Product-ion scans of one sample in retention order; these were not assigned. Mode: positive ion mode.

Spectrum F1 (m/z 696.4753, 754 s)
| Ion m/z | int |
| ---: | ---: |
| 560.5031 | 1000 |
| 561.5044 | 364 |
| 562.5060 | 141 |
| 694.6277 | 136 |
| 693.4530 | 66 |
| 607.9935 | 61 |
| 253.0774 | 61 |
| 439.2281 | 51 |
| 375.3157 | 49 |
| 548.3846 | 48 |

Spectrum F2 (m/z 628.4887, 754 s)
| Ion m/z | int |
| ---: | ---: |
| 560.5016 | 1000 |
| 561.5058 | 377 |
| 562.5059 | 113 |
| 97.1023 | 35 |
| 144.0800 | 30 |
| 575.4955 | 29 |
| 195.8170 | 23 |
| 95.0838 | 23 |
| 343.2285 | 22 |
| 560.6076 | 21 |

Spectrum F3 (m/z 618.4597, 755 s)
| Ion m/z | int |
| ---: | ---: |
| 560.4998 | 1000 |
| 561.4963 | 224 |
| 615.5690 | 111 |
| 558.5690 | 91 |
| 562.6355 | 88 |
| 133.0882 | 84 |
| 243.2185 | 81 |
| 616.1511 | 81 |
| 445.4145 | 80 |
| 615.4802 | 80 |

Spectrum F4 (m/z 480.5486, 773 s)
| Ion m/z | int |
| ---: | ---: |
| 480.5491 | 1000 |
| 345.2233 | 142 |
| 228.2738 | 136 |
| 345.0682 | 134 |
| 256.3047 | 128 |
| 242.0910 | 114 |
| 287.0621 | 114 |
| 101.0717 | 110 |
| 197.0677 | 108 |
| 257.3050 | 108 |

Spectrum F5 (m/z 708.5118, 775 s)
| Ion m/z | int |
| ---: | ---: |
| 607.3914 | 1000 |
| 551.3246 | 871 |
| 663.4523 | 567 |
| 495.2651 | 490 |
| 664.4566 | 379 |
| 552.3291 | 313 |
| 553.3511 | 297 |
| 608.3963 | 283 |
| 184.0733 | 270 |
| 609.4006 | 268 |

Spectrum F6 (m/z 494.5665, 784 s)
| Ion m/z | int |
| ---: | ---: |
| 494.5672 | 1000 |
| 492.5541 | 42 |
| 222.9743 | 34 |
| 241.9523 | 31 |
| 271.2943 | 31 |
| 242.2836 | 30 |
| 413.6846 | 30 |
| 326.0555 | 29 |
| 364.3933 | 28 |
| 229.1039 | 27 |

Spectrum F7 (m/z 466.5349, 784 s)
| Ion m/z | int |
| ---: | ---: |
| 466.5337 | 1000 |
| 243.2868 | 131 |
| 464.5219 | 65 |
| 162.9955 | 60 |
| 176.0663 | 58 |
| 136.0144 | 57 |
| 157.0885 | 57 |
| 464.2495 | 56 |
| 265.1187 | 52 |
| 407.2570 | 48 |

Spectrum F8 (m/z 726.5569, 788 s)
| Ion m/z | int |
| ---: | ---: |
| 685.4348 | 1000 |
| 686.4409 | 371 |
| 666.4818 | 341 |
| 542.4874 | 241 |
| 667.4850 | 182 |
| 543.4911 | 159 |
| 726.5605 | 112 |
| 687.4420 | 85 |
| 184.0706 | 83 |
| 386.1597 | 71 |

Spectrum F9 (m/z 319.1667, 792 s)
| Ion m/z | int |
| ---: | ---: |
| 319.1654 | 1000 |
| 237.1129 | 330 |
| 213.1142 | 256 |
| 238.1081 | 156 |
| 236.1044 | 127 |
| 302.1343 | 117 |
| 97.0790 | 101 |
| 261.1126 | 92 |
| 218.1385 | 84 |
| 132.0422 | 81 |

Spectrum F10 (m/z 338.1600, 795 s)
| Ion m/z | int |
| ---: | ---: |
| 296.1512 | 1000 |
| 336.1926 | 263 |
| 230.1377 | 172 |
| 297.1481 | 153 |
| 254.1408 | 137 |
| 107.0596 | 132 |
| 215.0959 | 130 |
| 214.0950 | 128 |
| 213.1106 | 123 |
| 319.1646 | 112 |

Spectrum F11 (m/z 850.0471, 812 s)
| Ion m/z | int |
| ---: | ---: |
| 807.9983 | 1000 |
| 808.9929 | 180 |
| 708.8127 | 154 |
| 684.8228 | 134 |
| 746.2289 | 132 |
| 664.9365 | 126 |
| 268.9836 | 121 |
| 311.6619 | 121 |
| 561.7812 | 117 |
| 302.1447 | 115 |

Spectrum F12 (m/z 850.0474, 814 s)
| Ion m/z | int |
| ---: | ---: |
| 808.0037 | 1000 |
| 181.0327 | 107 |
| 685.3376 | 105 |
| 830.1218 | 102 |
| 220.9834 | 97 |
| 508.9855 | 97 |
| 561.3617 | 97 |
| 808.1075 | 96 |
| 608.8832 | 94 |
| 664.9670 | 92 |

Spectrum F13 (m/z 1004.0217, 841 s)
| Ion m/z | int |
| ---: | ---: |
| 943.9895 | 1000 |
| 944.9987 | 182 |
| 89.1076 | 143 |
| 922.0031 | 132 |
| 100.0748 | 119 |
| 365.1290 | 114 |
| 84.0913 | 110 |
| 944.1741 | 99 |
| 696.6823 | 92 |
| 176.0685 | 90 |

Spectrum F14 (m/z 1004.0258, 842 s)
| Ion m/z | int |
| ---: | ---: |
| 943.9976 | 1000 |
| 944.9933 | 251 |
| 157.0889 | 107 |
| 562.9860 | 107 |
| 957.6827 | 106 |
| 86.0996 | 97 |
| 687.8987 | 90 |
| 869.9099 | 90 |
| 944.1846 | 85 |
| 945.5045 | 85 |

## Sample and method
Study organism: Homo sapiens
Acquired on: maXis
Preparation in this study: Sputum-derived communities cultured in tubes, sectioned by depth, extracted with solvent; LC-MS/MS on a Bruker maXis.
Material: sputum culture section
Study: 3D WinCF Tubes
